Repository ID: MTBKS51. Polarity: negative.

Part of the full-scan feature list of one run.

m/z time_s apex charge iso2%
911.245 117 7.3e1 - -
645.183 118 1.4e2 - -
515.155 118 1.3e2 - -
763.210 119 2.5e2 - -
764.200 119 6.8e1 - -
1547.468 120 7.0e1 - -
548.973 120 1.0e2 - -
451.058 121 9.3e2 - -
452.049 121 9.3e2 1 10
386.059 121 1.9e2 - -
647.192 121 1.1e2 - -
133.050 122 8.4e1 1 -
685.173 123 1.5e2 1 -
133.052 123 8.2e1 1 -
685.182 123 1.6e2 - -
568.084 124 2.1e2 1 -
161.046 124 6.5e1 - -
1079.316 125 9.6e1 - -
645.185 126 1.3e2 1 13
1232.864 127 6.8e1 1 -
1385.417 127 8.2e1 1 -
340.124 132 8.2e1 - -
303.073 132 8.4e1 - -
396.035 133 8.8e1 - -
500.142 134 1.5e2 - -
325.108 139 6.9e1 - -
536.108 139 7.4e2 1 14
589.020 139 8.0e1 - -
418.083 143 2.8e2 1 -
464.067 144 9.9e2 1 17
224.056 145 2.8e2 1 -
163.040 145 6.5e1 - -
208.063 146 8.6e1 - -
341.094 147 6.9e1 - -
309.119 151 2.8e2 1 -
164.069 154 1.0e2 - -
147.045 154 6.7e1 - -
338.088 155 8.1e1 - -
406.027 155 8.3e2 1 19
463.047 155 5.1e2 1 13
479.038 155 3.3e2 1 15
477.026 155 3.0e2 1 -
422.025 155 1.6e2 - -
493.020 156 6.3e1 - -
382.100 159 1.3e2 - -
315.073 160 1.2e2 - -
374.059 161 2.3e2 - -
727.194 164 7.4e1 - -
138.057 165 6.9e1 - -
404.003 171 1.1e2 - -
480.087 172 4.4e2 1 -
478.079 172 2.7e3 - -
479.088 172 7.0e2 - -
577.003 172 1.1e2 - -
593.169 175 1.1e2 - -
385.114 175 1.1e2 - -
727.188 179 3.8e2 1 9
1153.403 181 6.3e1 - -
423.052 187 3.5e2 - -
518.965 187 2.9e2 1 21
424.040 187 1.9e2 - -
864.072 187 1.0e2 - -
421.050 188 3.2e3 - -
422.040 188 3.1e3 - -
420.350 188 1.4e3 - -
841.095 188 9.8e2 1 33
894.007 188 8.1e2 1 41
500.004 188 7.5e2 1 -
1315.060 188 4.4e2 - -
1317.067 188 4.0e2 1 54
865.060 188 3.2e2 1 -
879.055 188 2.4e2 1 47
421.348 188 1.7e2 - -
761.134 188 1.6e2 - -
421.524 188 1.5e2 - -
422.353 188 1.2e2 - -
259.014 188 1.2e2 - -
178.037 188 1.1e2 - -
419.581 188 8.8e1 - -
274.990 188 7.0e1 - -
886.152 188 1.1e2 - -
248.848 188 9.5e1 - -
452.025 188 8.8e1 - -
290.990 188 7.6e1 - -
863.073 189 2.8e2 - -
436.041 189 9.2e2 - -
438.044 189 1.6e2 - -
508.102 189 1.1e2 - -
285.057 193 9.3e2 - -
286.067 193 1.7e2 - -
384.987 193 7.4e1 - -
153.020 193 7.1e1 - -
429.982 193 8.0e1 - -
371.099 194 9.6e1 - -
137.017 194 7.3e1 - -
514.156 196 7.9e1 - -
551.175 198 1.3e2 - -
591.020 203 2.6e2 - -
985.215 203 1.1e2 - -
493.097 204 2.0e3 - -
494.102 204 1.8e3 - -
495.099 204 3.7e2 1 -
428.104 204 1.9e2 - -
940.158 204 4.0e2 1 -
993.073 204 1.9e2 - -
964.121 204 8.4e1 - -
995.070 204 8.0e1 - -
447.554 205 1.5e3 - -
447.691 205 1.3e3 - -
815.153 205 5.6e2 1 -
895.109 205 4.8e2 1 30
948.020 205 4.5e2 1 -
388.073 205 4.4e2 - -
450.051 205 4.2e2 - -
479.045 205 3.5e2 1 -
917.093 205 2.0e2 - -
463.053 205 1.8e2 - -
1398.082 205 1.0e2 - -
927.101 205 9.9e1 - -
259.015 205 8.3e1 - -
448.825 205 6.7e1 - -
447.370 206 8.7e2 - -
545.971 206 2.3e2 - -
527.012 206 2.1e2 - -
933.067 206 1.1e2 - -
445.040 206 7.3e1 - -
248.850 206 6.4e1 - -
886.085 206 1.3e2 - -
451.052 207 3.2e2 - -
531.040 207 7.2e1 - -
223.059 207 9.5e2 - -
385.112 207 4.6e2 - -
224.067 207 1.6e2 - -
530.036 207 1.3e2 - -
208.038 207 9.7e1 - -
388.072 212 2.1e2 - -
446.115 213 7.2e1 - -
755.199 214 3.6e2 1 11
521.198 221 8.5e1 1 -
247.064 222 8.6e1 - -
508.094 223 1.1e2 - -
351.117 224 2.0e2 1 -
223.063 225 1.9e2 - -
501.125 225 1.2e2 - -
793.115 225 6.3e1 - -
739.200 225 4.9e3 1 11
838.126 225 2.3e2 1 30
1133.296 225 1.5e2 1 -
837.169 225 1.3e2 - -
802.197 225 7.9e1 - -
1085.294 226 2.6e2 1 -
443.994 226 1.2e2 - -
436.058 228 7.7e2 1 9
450.054 229 9.4e2 1 20
435.066 229 7.8e2 - -
422.052 229 1.8e3 - -
423.063 229 4.2e2 - -
424.059 229 2.8e2 - -
310.093 230 7.8e1 - -
795.190 230 1.5e2 1 -
483.084 230 8.7e1 - -
205.045 231 1.5e3 - -
824.141 231 1.0e3 1 -
247.061 231 7.4e2 - -
1210.262 231 7.1e2 1 -
771.222 231 5.7e2 - -
871.155 231 4.8e2 1 51
387.123 231 4.5e2 - -
190.025 231 3.9e2 - -
206.056 231 2.9e2 - -
265.073 231 2.6e2 - -
325.093 231 2.5e2 - -
164.047 231 2.5e2 - -
224.067 231 2.4e2 1 -
769.213 231 2.1e2 1 -
1596.389 231 1.8e2 - -
501.077 231 1.3e2 - -
248.068 231 1.3e2 - -
1157.352 231 1.2e2 - -
295.083 231 1.2e2 - -
607.162 231 1.2e2 - -
221.083 231 9.7e1 - -
179.072 231 8.4e1 - -
841.189 231 7.5e1 - -
1208.275 231 6.8e1 1 -
551.174 231 1.2e2 1 12
485.040 231 7.5e1 - -
530.034 232 5.4e2 1 -
822.135 232 7.8e1 - -
431.189 233 1.6e2 1 -
468.147 233 1.3e2 - -
593.145 233 1.1e2 - -
231.062 234 1.1e3 - -
232.073 234 2.6e2 - -
755.200 234 1.6e2 1 -
233.071 234 1.4e2 - -
479.060 236 1.3e3 - -
509.051 236 3.4e2 1 27
575.981 236 2.4e2 1 20
480.069 236 2.4e2 - -
493.057 236 2.3e2 - -
873.156 236 2.2e2 1 -
875.168 236 1.3e2 1 -
1008.035 236 1.1e2 - -
525.051 236 9.1e1 1 37
481.057 237 5.1e2 1 16
1029.242 237 8.9e1 1 -
506.116 237 9.4e1 - -
389.125 238 2.7e2 - -
551.173 238 1.7e2 1 -
193.052 238 6.9e1 - -
484.027 239 2.2e2 1 -
247.060 239 1.5e2 - -
609.143 240 5.6e2 1 -
205.051 240 4.3e2 1 -
386.116 240 3.9e2 1 -
223.061 240 3.6e2 - -
247.063 240 1.3e2 - -
825.155 240 1.0e2 - -
190.029 240 8.4e1 - -
577.151 240 8.1e1 - -
519.183 240 3.4e2 - -
681.233 240 3.3e2 1 -
357.136 241 8.5e1 - -
734.144 241 7.3e1 - -
667.185 241 6.4e1 - -
433.204 242 8.0e1 - -
797.309 242 6.4e1 - -
431.189 242 6.0e2 - -
385.183 242 3.5e2 1 -
352.103 242 1.6e2 - -
484.105 242 1.6e2 - -
432.198 242 1.2e2 - -
485.107 242 1.1e2 - -
389.123 243 2.3e2 - -
193.051 243 1.4e2 - -
650.092 243 8.1e1 1 -
563.131 246 6.8e1 - -
755.196 247 2.3e2 1 -
533.162 248 9.8e1 - -
1341.330 250 2.0e2 1 -
648.157 250 1.9e2 2 -
825.241 250 1.7e2 - -
352.103 251 3.9e2 1 -
369.084 251 1.4e2 1 -
130.087 251 1.0e2 - -
172.100 251 7.9e1 - -
513.207 252 1.9e2 1 -
209.047 252 6.7e1 - -
659.118 253 2.8e2 1 -
769.198 253 8.0e1 - -
692.067 256 1.1e2 - -
389.125 256 8.8e1 - -
593.143 256 2.2e3 1 -
693.065 256 7.8e1 - -
322.093 257 1.3e2 - -
915.273 257 6.3e1 - -
402.085 257 9.3e2 1 14
692.056 257 9.5e1 - -
420.033 258 1.6e2 - -
755.202 261 7.8e1 - -
623.153 261 6.5e1 - -
943.346 262 9.8e1 1 -
753.219 263 3.2e2 1 -
739.203 263 1.3e2 1 -
475.170 264 1.2e2 - -
385.188 264 9.7e1 - -
402.087 265 4.5e2 1 14
419.136 267 8.9e1 1 10
797.315 268 1.0e2 1 -
813.317 268 1.3e2 - -
477.046 272 3.7e3 - -
478.060 272 1.2e3 - -
447.049 272 8.4e2 - -
479.060 272 7.8e2 - -
480.063 272 5.9e2 1 16
509.052 272 2.2e2 - -
575.980 272 1.9e2 - -
955.125 272 6.9e1 - -
543.052 272 1.0e2 1 33
464.069 273 2.7e2 1 20
450.067 273 1.2e2 - -
739.205 273 1.1e2 - -
431.189 274 6.1e2 1 -
530.105 275 2.6e2 1 -
485.116 275 7.9e1 - -
753.221 276 7.9e1 - -
577.141 277 4.9e3 - -
578.155 277 1.8e3 1 6
677.073 277 2.8e2 1 23
1155.308 277 1.5e2 1 -
676.070 278 3.4e2 - -
675.110 278 8.0e1 - -
565.184 280 1.3e2 - -
385.116 280 1.1e2 - -
521.197 282 1.7e2 1 -
329.140 282 1.3e2 - -
781.286 284 1.6e2 1 -
454.019 285 6.8e1 - -
341.116 288 2.3e2 - -
533.162 288 1.0e2 - -
595.206 288 7.4e1 - -
389.124 289 2.1e2 - -
753.216 290 7.7e1 - -
193.052 293 7.2e1 - -
483.990 293 3.4e2 - -
505.132 294 1.3e2 - -
510.193 294 6.3e1 - -
732.052 294 2.9e3 1 21
703.103 294 7.9e2 1 10
438.993 294 5.4e2 1 -
717.089 294 1.5e2 - -
737.065 294 1.5e2 - -
147.045 294 1.1e2 - -
309.103 294 9.4e1 - -
729.060 294 9.1e1 - -
748.051 294 8.7e1 - -
116.929 294 6.9e1 - -
223.039 295 2.4e3 - -
339.069 295 2.0e3 1 -
679.142 295 1.3e3 1 9
164.041 295 9.7e2 - -
224.065 295 9.7e2 - -
223.415 295 9.2e2 - -
208.035 295 5.6e2 - -
223.515 295 5.4e2 - -
179.070 295 5.3e2 - -
115.003 295 5.1e2 - -
223.286 295 4.7e2 - -
701.126 295 3.9e2 - -
1073.140 295 2.6e2 1 58
149.024 295 2.2e2 1 -
165.054 295 2.2e2 - -
649.169 295 1.6e2 1 -
1070.125 295 1.4e2 - -
209.042 295 1.3e2 - -
1019.226 295 1.1e2 - -
1041.172 295 1.0e2 1 -
1057.170 295 8.5e1 1 33
180.076 295 7.6e1 - -
224.437 295 7.4e1 - -
371.066 295 6.6e1 - -
677.126 295 4.4e3 1 -
133.014 295 9.9e2 - -
427.099 295 6.6e2 1 -
222.054 295 3.2e2 - -
517.132 295 3.1e2 1 -
702.118 295 1.9e2 - -
445.111 295 1.7e2 - -
1071.129 295 1.6e2 1 -
338.066 295 1.3e2 - -
665.130 295 1.2e2 1 -
695.137 295 1.1e2 - -
239.060 295 1.1e2 - -
178.062 295 1.1e2 - -
563.130 295 6.9e1 - -
342.109 295 6.7e1 - -
207.030 295 6.4e1 - -
730.047 296 5.5e2 - -
731.051 296 4.6e2 - -
401.123 296 2.2e2 1 -
561.120 296 2.1e2 1 -
711.136 296 1.8e2 1 -
178.064 296 1.0e2 - -
357.138 296 8.5e1 - -
455.998 297 1.4e2 - -
467.166 297 1.1e2 1 -
577.150 298 1.2e2 1 -
351.156 298 9.3e1 - -
307.168 298 7.1e1 - -
223.052 299 1.4e3 - -
704.105 299 1.1e2 - -
420.985 299 8.5e1 - -
494.074 302 1.0e3 1 14
519.186 304 9.1e1 - -
418.102 308 9.9e1 - -
416.102 309 6.5e2 - -
469.204 309 1.8e2 - -
439.159 312 1.1e2 1 -
235.098 312 1.1e2 - -
533.160 312 7.2e1 - -
501.158 317 1.6e2 1 -
416.103 317 1.1e2 - -
500.154 317 1.1e2 - -
416.100 318 1.1e2 - -
462.085 318 1.7e3 1 20
478.082 318 9.1e2 1 20
223.063 320 6.6e1 - -
419.134 320 1.1e2 - -
781.281 320 6.4e1 - -
439.160 321 1.1e2 - -
419.129 321 9.1e1 1 -
235.098 321 8.8e1 - -
821.315 321 1.0e2 - -
837.309 322 1.3e2 1 -
500.155 326 1.8e2 1 -
690.086 326 7.5e1 - -
591.163 327 2.4e3 1 9
736.087 327 1.5e2 1 12
691.095 327 1.0e2 - -
